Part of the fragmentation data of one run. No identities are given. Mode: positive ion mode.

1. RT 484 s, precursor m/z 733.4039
169.051 / 131
174.942 / 99
215.092 / 180
235.027 / 82
277.148 / 161
347.928 / 119
451.228 / 758
452.239 / 150
453.240 / 106
491.400 / 85
517.237 / 106
559.321 / 154
634.854 / 106
733.411 / 999

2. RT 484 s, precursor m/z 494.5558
132.088 / 104
176.084 / 82
223.171 / 108
237.226 / 75
261.172 / 90
263.119 / 83
269.161 / 73
288.925 / 130
344.159 / 75
352.192 / 113
397.328 / 101
412.845 / 78
460.263 / 75
494.560 / 999

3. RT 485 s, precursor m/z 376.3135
105.067 / 871
171.141 / 887
205.819 / 742
242.270 / 725
242.921 / 725
245.104 / 725
272.985 / 999
298.923 / 983
311.183 / 742
322.030 / 806
340.180 / 919
341.900 / 902
361.236 / 838
374.255 / 838

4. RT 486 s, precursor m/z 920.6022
250.139 / 357
279.178 / 388
292.183 / 258
350.219 / 304
405.271 / 589
406.274 / 357
532.369 / 281
548.363 / 597
635.412 / 311
677.973 / 258
678.974 / 281
789.989 / 311
918.602 / 551
920.614 / 999

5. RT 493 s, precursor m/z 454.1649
319.215 / 50
374.204 / 55
418.194 / 999
419.197 / 321
420.190 / 474
421.193 / 151
454.170 / 201

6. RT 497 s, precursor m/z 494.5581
138.139 / 61
220.958 / 83
226.951 / 63
227.800 / 58
288.923 / 202
384.687 / 62
424.156 / 131
424.892 / 58
434.260 / 85
436.257 / 99
460.131 / 94
490.284 / 59
492.981 / 61
494.565 / 999

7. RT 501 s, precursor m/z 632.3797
90.984 / 98
158.960 / 127
237.072 / 204
239.089 / 285
292.016 / 91
310.166 / 87
350.154 / 316
362.926 / 118
376.255 / 120
377.250 / 104
430.923 / 150
477.251 / 97
571.313 / 112
632.387 / 999

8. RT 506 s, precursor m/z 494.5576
178.993 / 146
179.169 / 111
270.318 / 89
271.317 / 89
274.101 / 107
363.229 / 98
422.150 / 98
423.152 / 93
434.830 / 140
443.313 / 122
456.144 / 146
474.227 / 93
478.376 / 95
494.564 / 999

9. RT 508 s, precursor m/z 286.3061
163.111 / 58
174.130 / 65
181.931 / 66
211.891 / 100
217.129 / 76
220.934 / 169
243.194 / 60
254.115 / 62
269.305 / 73
271.858 / 58
272.965 / 63
284.270 / 70
284.298 / 122
286.310 / 999

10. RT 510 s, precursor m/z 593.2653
207.103 / 601
263.127 / 483
272.843 / 432
373.104 / 423
390.277 / 508
460.216 / 423
461.233 / 517
494.571 / 533
505.222 / 542
533.263 / 999
534.255 / 703
547.237 / 423
590.404 / 483
591.349 / 559

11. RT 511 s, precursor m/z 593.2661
158.082 / 94
279.052 / 102
321.284 / 100
332.939 / 100
340.146 / 98
362.921 / 112
479.320 / 112
519.230 / 160
533.251 / 264
534.255 / 234
550.254 / 132
561.281 / 154
588.963 / 106
593.271 / 999

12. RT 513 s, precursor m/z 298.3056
154.940 / 62
158.059 / 60
202.991 / 65
220.934 / 57
228.031 / 59
228.233 / 143
229.239 / 60
241.129 / 75
252.880 / 52
254.922 / 59
257.253 / 67
258.277 / 73
283.163 / 56
298.310 / 999

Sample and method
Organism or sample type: Cyanobacteria
Mass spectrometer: maXis
Study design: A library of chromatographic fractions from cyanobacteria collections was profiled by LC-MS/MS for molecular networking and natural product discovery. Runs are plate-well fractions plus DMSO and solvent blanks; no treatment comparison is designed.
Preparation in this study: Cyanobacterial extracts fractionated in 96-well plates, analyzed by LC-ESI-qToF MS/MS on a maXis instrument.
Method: LC-ESI-qToF MS/MS, maXis
Title: Cyanobacteria
Accession: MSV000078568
